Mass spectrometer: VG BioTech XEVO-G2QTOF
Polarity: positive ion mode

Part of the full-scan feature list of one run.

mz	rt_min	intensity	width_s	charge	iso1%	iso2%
211.067	1.92	2.8e2	1	-	-	-
583.161	1.92	3.1e2	2	-	-	-
152.058	1.92	3.5e2	2	-	-	-
339.096	1.92	2.9e2	1	-	-	-
141.958	1.93	5.3e2	1	-	-	-
212.060	1.93	3.7e2	1	-	-	-
410.065	1.93	2.7e2	1	-	-	-
410.073	1.93	2.8e2	1	-	-	-
186.957	1.93	3.8e2	2	-	-	-
234.099	1.93	3.0e2	1	-	-	-
130.967	1.93	2.7e2	1	-	-	-
158.002	1.93	3.0e2	3	-	-	-
211.063	1.93	3.0e2	1	-	-	-
147.048	1.94	3.4e2	2	-	-	-
299.118	1.94	4.8e2	1	-	-	-
137.064	1.95	5.2e2	2	-	-	-
583.169	1.96	3.1e2	2	-	-	-
467.219	1.96	3.8e2	1	-	-	-
196.063	1.97	3.9e2	2	-	-	-
241.155	1.98	4.8e2	1	-	-	-
241.152	1.99	3.8e2	1	-	-	-
175.118	1.99	2.9e2	6	-	-	-
196.068	2.00	3.3e2	1	-	-	-
186.958	2.00	4.7e2	1	-	-	-
314.180	2.00	5.0e2	1	-	-	-
361.141	2.00	3.0e2	1	-	-	-
186.955	2.01	3.4e2	1	-	-	-
181.093	2.02	2.8e2	1	-	-	-
444.175	2.03	3.0e2	2	1	27	-
342.140	2.03	6.3e2	2	1	17	-
110.019	2.03	2.8e2	1	-	-	-
195.070	2.04	4.7e2	1	-	-	-
130.965	2.04	3.1e2	2	-	-	-
195.067	2.04	5.0e2	3	-	-	-
229.155	2.05	3.3e2	1	-	-	-
178.047	2.06	2.9e2	2	-	-	-
124.039	2.08	4.6e2	3	-	-	-
153.039	2.08	3.0e2	3	-	-	-
203.083	2.08	6.3e2	2	-	-	-
291.084	2.08	4.6e2	3	-	-	-
